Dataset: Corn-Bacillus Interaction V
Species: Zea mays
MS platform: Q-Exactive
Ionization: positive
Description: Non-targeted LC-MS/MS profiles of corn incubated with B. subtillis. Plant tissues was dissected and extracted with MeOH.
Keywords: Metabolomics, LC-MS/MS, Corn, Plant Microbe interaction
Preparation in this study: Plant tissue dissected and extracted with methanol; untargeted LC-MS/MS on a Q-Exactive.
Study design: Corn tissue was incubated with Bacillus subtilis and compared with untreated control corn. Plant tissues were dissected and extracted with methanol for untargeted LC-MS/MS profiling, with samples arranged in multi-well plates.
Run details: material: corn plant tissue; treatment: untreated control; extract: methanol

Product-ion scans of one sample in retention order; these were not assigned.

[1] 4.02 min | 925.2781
(177.0549,100)
(207.0654,96)
(175.0392,26)
(145.0288,24)
(146.0622,10)
(208.0718,10)
(178.0606,9)
(169.0517,9)
(147.0458,8)
(109.0295,6)
(162.0562,5)
(119.0503,4)
(176.0454,3)
(190.0521,3)
(174.0561,3)
(117.0348,3)
(127.0402,3)
(882.2931,3)
(843.6191,3)
(447.3547,2)
(851.2772,2)
(81.0345,2)
(146.0331,2)
(91.0548,2)
(120.9364,2)
(266.1267,2)
(255.7942,2)
(87.9689,2)

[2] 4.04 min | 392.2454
(149.0235,100)
(150.0268,15)
(229.1231,13)
(167.0343,9)
(201.1276,8)
(314.2161,5)
(219.1413,5)
(247.1375,5)
(90.9773,4)
(86.0970,3)
(151.0769,3)
(230.1282,2)
(125.0974,2)
(332.2239,2)
(232.9312,2)
(256.9067,1)
(202.1103,1)
(331.2600,1)
(155.0124,1)
(334.7849,1)
(212.0586,1)
(315.2186,1)
(213.1300,1)
(91.0550,1)
(185.2382,1)

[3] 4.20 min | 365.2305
(162.1298,100)
(304.1570,97)
(305.1595,89)
(90.9776,84)
(163.1331,31)
(145.1020,23)
(282.9083,19)
(226.9276,18)
(117.9965,17)
(355.3622,16)

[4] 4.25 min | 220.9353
(90.9767,100)
(178.1227,54)
(119.0493,50)
(163.0392,33)
(135.0458,17)
(91.0551,15)
(163.0774,13)
(180.0672,5)
(111.9691,4)
(174.9867,3)
(176.9818,3)
(199.9988,3)
(157.9756,3)
(129.9794,3)
(76.9355,2)
(121.1018,2)
(111.0817,2)

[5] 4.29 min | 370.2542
(124.0870,100)
(145.0647,28)
(370.2560,26)
(131.0506,17)
(125.0913,7)
(123.1178,5)
(239.1108,5)
(121.1022,5)
(135.1177,5)
(102.0920,4)
(285.1983,4)
(123.0824,4)
(81.0706,3)
(296.2591,3)
(91.8990,3)
(250.1692,3)
(80.9490,3)
(87.0758,3)

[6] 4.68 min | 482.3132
(482.3096,100)
(362.2666,74)
(140.0699,34)
(363.2713,20)
(320.2567,19)
(446.2921,10)
(143.0328,6)
(438.1874,6)
(312.1110,4)
(288.9241,3)
(320.9661,3)
(205.8913,3)
(210.0762,3)
(84.0811,3)
(90.9771,3)
(113.0006,2)

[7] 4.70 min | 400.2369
(311.1883,100)
(400.2365,81)
(293.1785,54)
(312.1918,23)
(148.0300,14)
(294.1865,11)
(329.2055,10)
(354.2395,9)
(281.1834,9)
(130.0192,8)
(311.1549,6)
(324.2248,4)
(129.0553,4)
(131.0028,3)
(232.9302,3)
(299.1934,3)
(95.0863,3)
(147.0664,3)
(111.0452,3)
(109.1019,2)
(149.0141,2)
(156.8068,2)
(241.8934,2)
(92.8775,2)

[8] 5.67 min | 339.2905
(339.2952,100)
(95.0855,38)
(83.0857,35)
(81.0700,34)
(226.1339,32)
(97.1012,29)
(109.1012,24)
(121.1012,23)
(135.1168,21)
(165.0909,21)
(225.1315,20)
(93.0699,14)
(205.1221,14)
(149.1327,14)
(107.0855,13)
(111.1168,10)
(227.1364,10)
(265.2525,9)
(123.1168,8)
(111.0804,8)
(155.0699,8)
(79.0551,8)
(85.1021,7)
(97.0648,7)
(163.1486,6)
(224.1311,5)
(139.1135,4)
(247.2457,4)

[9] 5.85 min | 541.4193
(264.1228,100)
(482.3839,92)
(282.1331,71)
(258.1333,65)
(370.2589,57)
(156.0655,52)
(192.1382,45)
(240.1230,37)
(190.1226,23)
(338.1959,22)
(483.3875,19)
(236.1282,18)
(265.1260,17)
(163.1118,15)
(128.0705,15)
(283.1366,14)
(110.0600,14)
(212.1280,13)
(371.2619,11)
(218.1183,10)
(165.1279,8)
(447.3482,7)
(193.1414,6)
(107.0494,6)
(259.1414,6)
(174.0758,6)
(222.1129,6)
(150.0933,6)

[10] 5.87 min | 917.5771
(551.2648,100)
(552.2694,58)
(639.2820,30)
(917.5798,20)
(640.2859,18)
(553.2736,13)
(621.2700,10)
(537.2584,8)
(607.2669,8)
(579.2664,8)
(479.2533,7)
(493.2666,6)
(480.2584,5)
(638.2813,5)
(519.2476,5)
(622.2765,3)
(830.5869,3)
(547.2449,3)
(831.5818,2)
(886.5718,2)
(503.2501,2)
(561.2575,2)
(580.2751,2)
(538.2537,2)
(589.2443,2)
(608.2729,2)
(244.8705,1)
(233.0583,1)

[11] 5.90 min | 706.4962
(495.2657,100)
(439.2030,58)
(607.3909,53)
(551.3281,50)
(663.4536,36)
(383.1406,33)
(496.2688,24)
(608.3942,17)
(552.3312,14)
(440.2066,12)
(327.0773,12)
(664.4566,11)
(384.1438,6)
(576.5063,3)
(577.5135,3)
(609.3970,3)
(497.2716,3)
(665.4598,2)
(553.3338,2)
(328.0809,2)
(95.0855,2)
(441.2101,1)
(81.0700,1)
(134.9816,1)
(578.5173,1)

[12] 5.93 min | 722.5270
(361.2124,100)
(343.2026,30)
(277.1546,29)
(362.2150,28)
(315.2062,26)
(306.2784,23)
(663.4966,20)
(379.2231,20)
(495.2663,19)
(611.4653,19)
(551.5014,18)
(305.1547,13)
(288.2003,12)
(595.4742,10)
(95.0855,10)
(551.3729,8)
(297.2004,8)
(612.4808,8)
(295.1693,8)
(301.1483,8)
(344.2107,8)
(307.2867,8)
(439.2080,7)
(664.5001,7)
(175.1253,7)
(249.1634,7)
(334.2050,6)
(231.1542,6)

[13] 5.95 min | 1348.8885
(685.4356,100)
(686.4391,72)
(687.4424,17)
(495.2665,5)
(575.5010,3)
(439.2031,3)
(607.3926,2)
(551.3392,2)
(496.2825,2)
(686.2704,2)
(663.4695,1)
(184.0755,1)
(383.1455,1)
(726.4668,1)

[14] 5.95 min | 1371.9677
(495.2657,100)
(551.3281,55)
(663.4540,44)
(496.2689,40)
(607.3912,39)
(439.2032,36)
(664.4578,33)
(552.3318,30)
(608.3956,25)
(440.2069,14)
(383.1407,14)
(665.4601,8)
(497.2725,7)
(609.3959,5)
(575.5048,5)
(553.3336,4)
(708.5162,4)
(95.0856,4)
(327.0766,4)
(384.1514,4)
(81.0701,4)
(573.4880,3)
(495.1621,3)
(709.5249,3)
(441.2197,3)
(599.5131,3)
(574.5038,2)
(328.0858,2)

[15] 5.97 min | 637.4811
(269.1494,100)
(223.1443,76)
(465.3325,71)
(353.2078,62)
(577.4571,60)
(381.2757,57)
(251.1389,37)
(578.4611,32)
(335.1967,29)
(335.2700,25)
(139.1247,22)
(289.1957,19)
(363.2705,19)
(205.1364,18)
(311.1647,16)
(382.2867,16)
(466.3437,14)
(270.1563,14)
(354.2170,13)
(252.1247,10)
(206.1202,8)
(205.1717,7)
(311.2982,7)
(336.2039,7)
(277.2200,7)
(423.2926,7)
(241.1579,6)
(441.3022,6)

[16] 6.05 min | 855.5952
(378.1911,100)
(314.1743,46)
(332.1852,37)
(360.1802,36)
(379.1945,25)
(296.1638,22)
(342.1698,19)
(434.2544,15)
(268.1692,14)
(452.2649,13)
(286.1790,13)
(396.2014,10)
(315.1825,9)
(397.3700,8)
(361.1845,8)
(494.2767,7)
(95.0855,7)
(420.2103,7)
(337.2777,7)
(435.2625,6)
(305.1783,5)
(287.1685,5)
(324.1646,5)
(333.1929,5)
(316.1963,5)
(109.1024,5)
(81.0708,5)
(343.1790,5)

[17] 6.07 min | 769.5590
(334.1644,100)
(352.1756,76)
(288.1589,36)
(408.2379,34)
(306.1692,33)
(335.1679,22)
(260.1643,21)
(316.1540,20)
(270.1485,18)
(353.1791,16)
(242.1538,16)
(409.2412,9)
(243.1408,7)
(289.1656,7)
(195.0027,6)
(261.1510,5)
(307.1783,5)
(261.1736,5)
(390.2274,4)
(298.1430,4)
(317.1566,4)
(272.1639,4)
(243.1607,4)
(362.2332,4)
(447.3452,4)
(244.1727,3)
(271.1549,3)
(464.2989,3)

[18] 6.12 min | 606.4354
(276.1591,100)
(258.1485,74)
(434.2900,64)
(606.4369,49)
(322.1645,47)
(217.1225,46)
(235.1329,29)
(336.1804,28)
(435.2925,20)
(189.1274,17)
(277.1628,17)
(364.1755,16)
(259.1525,16)
(190.1260,13)
(304.1593,12)
(323.1678,11)
(216.1382,10)
(233.1283,9)
(494.3210,9)
(149.0981,9)
(121.1026,8)
(218.1296,7)
(337.1900,7)
(234.1522,7)
(172.1147,7)
(335.2758,7)
(308.1531,7)
(293.2162,6)

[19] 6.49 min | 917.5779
(639.2819,100)
(503.2436,81)
(579.2597,74)
(565.2449,73)
(917.5821,64)
(640.2871,49)
(580.2633,45)
(566.2493,39)
(465.2292,30)
(504.2465,30)
(521.2546,29)
(552.2725,22)
(607.2693,17)
(885.5681,15)
(547.2443,14)
(553.2894,13)
(466.2393,11)
(480.2595,11)
(886.5737,10)
(491.2133,10)
(479.2515,9)
(548.2453,6)
(581.2764,6)
(314.1785,5)
(332.1906,5)
(537.2552,5)
(95.0864,5)
(522.2620,5)

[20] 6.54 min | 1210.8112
(259.1691,100)
(260.1724,17)
(203.1066,13)
(219.1780,6)
(415.1772,2)
(188.0839,2)
(447.3556,1)
(204.1129,1)
(163.1132,1)
(471.2430,1)

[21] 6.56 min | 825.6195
(352.1758,100)
(334.1646,80)
(262.2527,77)
(288.1592,35)
(306.1693,32)
(353.1790,20)
(242.1538,20)
(270.1488,18)
(316.1542,18)
(335.1682,17)
(260.1643,16)
(628.6029,12)
(263.2563,8)
(298.1438,6)
(243.1410,6)
(289.1662,6)
(646.6190,6)
(307.1754,5)
(261.1518,5)
(464.3057,5)
(352.1343,5)
(280.2675,4)
(447.3564,4)
(317.1632,4)
(262.2273,4)
(244.1731,4)
(121.1025,4)
(93.0707,4)

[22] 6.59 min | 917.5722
(639.2814,100)
(579.2601,98)
(503.2445,96)
(565.2444,89)
(580.2644,56)
(640.2869,53)
(504.2476,52)
(607.2587,39)
(552.2745,36)
(465.2292,33)
(521.2556,33)
(885.5515,31)
(886.5596,31)
(566.2604,27)
(480.2613,20)
(547.2449,18)
(606.2645,18)
(608.2708,16)
(553.2844,16)
(522.2664,9)
(479.2498,9)
(621.2795,9)
(537.2546,8)
(581.2830,7)
(848.6668,7)
(551.2719,7)
(83.0863,6)
(535.2834,6)

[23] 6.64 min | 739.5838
(308.1486,100)
(244.1332,24)
(306.2784,23)
(290.1383,20)
(309.1519,18)
(216.1383,16)
(262.1434,13)
(234.1489,12)
(280.1540,9)
(326.1596,8)
(337.2735,8)
(272.1278,6)
(81.0708,5)
(291.1413,5)
(551.5038,5)
(307.2814,4)
(95.0856,4)
(245.1362,4)
(599.5023,4)
(217.1254,3)
(447.3479,3)
(461.2052,3)
(168.1055,2)
(263.1515,2)
(150.0937,2)
(109.1023,2)
(218.1579,2)
(217.1450,2)

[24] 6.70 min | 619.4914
(335.2191,100)
(619.4909,72)
(195.0993,40)
(235.1304,33)
(336.2225,20)
(335.1821,5)
(196.1048,2)
(81.0705,2)
(236.1355,2)
(95.0865,2)
(97.1017,2)
(307.2653,2)
(524.2905,1)
(601.5122,1)
(79.0547,1)
(337.2291,1)
(261.2491,1)
(100.0512,1)
(198.9737,1)
(317.2136,1)
(295.8099,1)
(287.0666,1)
(183.9910,1)
(211.2231,1)

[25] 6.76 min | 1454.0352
(539.2415,100)
(540.2446,53)
(893.5597,18)
(894.5602,17)
(541.2451,10)
(615.2550,10)
(895.5760,5)
(539.1667,4)
(262.2560,2)
(616.2719,2)
(195.0052,2)
(524.2239,2)
(582.4944,2)
(510.2121,2)
(184.0751,2)
(378.3397,1)
(593.2900,1)
(583.2347,1)
(253.9628,1)

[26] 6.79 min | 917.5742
(503.2441,100)
(579.2606,86)
(639.2818,78)
(565.2446,69)
(607.2545,62)
(885.5528,59)
(886.5555,46)
(504.2475,39)
(580.2642,38)
(521.2543,37)
(917.5746,36)
(552.2737,33)
(640.2830,30)
(547.2343,29)
(608.2579,24)
(465.2288,24)
(566.2478,23)
(606.2480,19)
(477.2682,16)
(548.2385,14)
(553.2749,14)
(480.2485,12)
(522.2600,11)
(321.1725,10)
(479.2520,10)
(887.5780,10)
(501.2383,8)
(520.2565,8)

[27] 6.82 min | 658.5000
(658.5021,100)
(546.3766,18)
(434.2516,8)
(227.0922,6)
(547.3791,6)
(322.1297,1)
(435.2589,1)
(304.1192,1)
(416.2453,1)
(463.4339,1)
(81.0706,1)
(297.2096,1)
(111.8563,1)
(523.9754,1)
(209.1094,1)
(387.3881,1)
(133.0871,1)

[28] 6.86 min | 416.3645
(416.3649,100)
(151.0755,80)
(150.0696,43)
(191.1067,42)
(152.0836,12)
(119.0866,4)
(192.1123,4)
(164.0847,4)
(122.0739,3)
(177.0921,3)
(120.0901,3)
(388.3633,2)
(100.0536,2)
(111.0836,2)
(152.0696,2)
(105.1239,2)
(95.0861,2)

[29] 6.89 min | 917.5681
(503.2437,100)
(639.2811,78)
(565.2443,78)
(579.2603,77)
(607.2555,64)
(885.5527,62)
(886.5576,44)
(504.2491,44)
(552.2725,39)
(580.2654,38)
(640.2848,36)
(917.5701,35)
(547.2344,34)
(521.2552,32)
(465.2286,29)
(566.2487,24)
(606.2469,23)
(608.2577,21)
(522.2571,18)
(553.2767,17)
(479.2454,17)
(480.2521,14)
(548.2374,14)
(887.5472,13)
(477.2710,10)
(491.2173,9)
(535.2800,8)
(466.2405,8)
